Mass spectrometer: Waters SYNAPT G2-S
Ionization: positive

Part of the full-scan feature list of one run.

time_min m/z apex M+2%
15.74 100.956 2.8e2 -
15.75 117.955 2.2e2 -
15.79 437.469 2.1e2 -
15.80 141.984 2.2e2 -
15.81 133.929 3.1e2 -
15.82 337.098 2.6e2 -
15.82 357.280 2.2e2 -
15.84 115.956 3.1e2 -
15.84 279.091 4.2e2 -
15.87 126.971 3.3e2 -
15.88 357.274 2.7e2 -
15.89 104.008 3.5e2 -
15.89 172.976 2.4e2 -
15.89 229.083 2.4e2 -
15.91 279.090 3.9e2 -
15.91 133.929 2.9e2 -
15.92 131.929 2.8e2 -
15.92 142.965 2.7e2 -
15.92 319.951 2.1e2 -
15.94 149.058 2.2e2 -
15.94 135.925 2.2e2 -
15.95 313.325 2.3e2 -
15.97 99.511 2.2e2 -
15.97 100.956 2.5e2 -
15.97 136.061 2.2e2 -
16.00 115.957 3.1e2 -
16.01 259.277 3.1e2 -
16.01 279.090 3.6e2 -
16.01 240.228 2.3e2 -
16.03 187.144 2.4e2 -
16.03 133.928 2.2e2 -
16.04 437.471 2.2e2 -
16.05 279.093 2.2e2 -
16.05 171.148 2.8e2 -
16.05 100.956 2.8e2 -
16.06 97.968 2.8e2 -
16.07 136.061 2.3e2 -
16.08 104.008 3.4e2 -
16.08 272.292 2.9e2 -
16.09 125.985 3.9e2 -
16.09 142.964 2.4e2 -
16.09 149.058 2.3e2 -
16.10 133.929 2.8e2 -
16.10 100.956 3.4e2 -
16.10 214.915 2.4e2 -
16.10 411.015 2.3e2 -
16.11 115.957 2.2e2 -
16.15 125.986 3.7e2 -
16.17 136.061 2.7e2 -
16.17 194.115 2.4e2 -
16.19 97.968 2.2e2 -
16.23 100.956 2.7e2 -
16.23 171.146 2.8e2 -
16.23 300.286 4.1e2 -
16.24 125.985 2.9e2 -
16.25 171.148 3.5e2 -
16.25 313.327 2.2e2 -
16.26 141.982 2.6e2 -
16.27 97.968 2.4e2 -
16.27 279.087 4.5e2 -
16.27 149.057 2.1e2 -
16.28 124.086 2.1e2 -
16.28 437.471 2.1e2 -
16.29 142.964 2.7e2 -
16.30 171.148 2.8e2 -
16.30 313.326 2.5e2 -
16.30 357.166 2.5e2 -
16.31 126.971 2.8e2 -
16.32 125.985 3.4e2 -
16.32 258.276 2.4e2 -
16.34 115.957 2.8e2 -
16.35 97.968 3.6e2 -
16.35 117.955 2.3e2 -
16.35 279.091 3.6e2 -
16.35 279.088 3.7e2 -
16.36 131.929 2.1e2 -
16.37 141.957 2.5e2 -
16.37 142.965 2.2e2 -
16.38 597.324 2.2e2 -
16.38 100.956 3.4e2 -
16.39 171.148 2.6e2 -
16.40 179.060 2.2e2 -
16.41 230.244 2.2e2 -
16.45 133.929 2.3e2 -
16.48 358.195 2.9e2 -
16.49 126.970 3.4e2 -
16.50 358.197 3.5e2 -
16.50 191.103 2.9e2 -
16.51 149.058 2.2e2 -
16.52 312.324 5.2e2 -
16.52 304.295 3.2e2 -
16.53 131.929 2.3e2 -
16.53 354.281 2.2e2 -
16.53 142.965 2.5e2 -
16.53 194.116 2.2e2 -
16.54 279.089 4.9e2 -
16.54 171.147 2.9e2 -
16.54 100.956 2.5e2 -
16.56 115.956 4.4e2 -
16.57 187.145 2.1e2 -
